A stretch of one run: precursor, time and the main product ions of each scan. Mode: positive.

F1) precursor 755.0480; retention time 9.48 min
115.0736  48; 117.0916  73; 184.0777  46; 186.1256  45; 337.1017  47; 389.2506  51; 447.2976  81; 505.3351  51; 563.3761  46; 621.4278  100

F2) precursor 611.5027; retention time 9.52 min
309.2828  8; 331.2598  8; 333.2762  6; 337.1050  11; 609.3459  13; 611.5019  100

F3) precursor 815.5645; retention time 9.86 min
117.0904  3; 157.1043  3; 175.1330  5; 184.0731  10; 186.1231  4; 313.1987  4; 337.1055  8; 338.1097  3; 389.2450  4; 429.2786  3; 447.2896  4; 503.3231  2; 505.3274  3; 563.3796  6; 564.3763  3; 621.4159  6; 679.4648  3; 737.4995  5; 795.5396  2; 797.5587  2; 815.5630  100

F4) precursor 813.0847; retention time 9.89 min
115.0764  25; 117.0907  34; 175.1329  34; 184.0739  100; 233.1714  24; 337.1046  56; 338.1110  24; 389.2584  60; 447.2961  92; 505.3333  38; 563.3791  55; 621.4135  24; 643.5301  64; 644.5300  21; 679.4733  43; 737.5010  25; 738.5176  27; 795.5552  31

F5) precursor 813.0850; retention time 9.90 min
87.0454  23; 99.0787  30; 117.0916  36; 175.1332  47; 184.0707  100; 186.1218  47; 337.1057  61; 389.2540  27; 447.2955  40; 505.3373  48; 563.3777  34; 621.4212  57; 643.5295  44; 644.5176  27; 679.4641  30; 795.5615  23

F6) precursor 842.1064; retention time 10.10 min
115.0771  56; 117.0909  45; 157.1037  35; 175.1362  79; 186.1257  54; 233.1735  60; 331.2089  37; 337.1081  100; 387.2364  42; 389.2414  79; 505.3355  68; 563.3800  43; 564.3767  42; 621.4257  60; 679.4674  59; 680.4748  39; 737.5054  66; 795.5410  66

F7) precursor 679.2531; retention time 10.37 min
243.0983  2; 337.1036  51; 338.1095  13; 365.1356  100; 366.1388  22; 367.1409  3; 677.5715  5

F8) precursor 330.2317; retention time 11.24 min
105.0346  14; 106.0359  5; 117.9596  10; 118.9593  9; 135.9711  7; 143.0017  6; 149.0600  100; 174.9896  6; 194.8697  5; 212.8802  7; 217.8861  9; 222.8609  10; 230.8916  19; 235.8942  25; 240.8748  20; 245.8774  12; 248.9018  7; 253.9061  11; 254.9001  6; 258.8854  6; 263.8903  17; 264.8922  8; 265.8864  9; 281.9046  11; 323.2897  5

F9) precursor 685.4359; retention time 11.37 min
685.3665  8; 685.4345  100

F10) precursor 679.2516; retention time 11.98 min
337.1039  47; 338.1085  8; 365.1370  100; 366.1390  17; 367.1424  2

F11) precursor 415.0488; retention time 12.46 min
105.0338  52; 149.0594  100; 150.0638  15; 150.9817  10; 194.9794  5; 195.0094  9; 210.9893  3; 212.9840  11; 220.9894  7; 226.8945  4; 230.9930  7; 238.9994  22; 257.0093  4; 265.0172  9; 283.0264  24; 284.0263  4

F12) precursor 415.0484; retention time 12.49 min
105.0337  25; 149.0600  100; 150.0639  17; 150.9833  15; 176.9994  3; 195.0095  6; 212.9841  12; 220.9908  3; 230.9957  4; 238.9979  23; 257.0106  4; 265.0186  4; 283.0265  35

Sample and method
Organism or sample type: Homo sapiens
Mass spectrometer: maXis
Preparation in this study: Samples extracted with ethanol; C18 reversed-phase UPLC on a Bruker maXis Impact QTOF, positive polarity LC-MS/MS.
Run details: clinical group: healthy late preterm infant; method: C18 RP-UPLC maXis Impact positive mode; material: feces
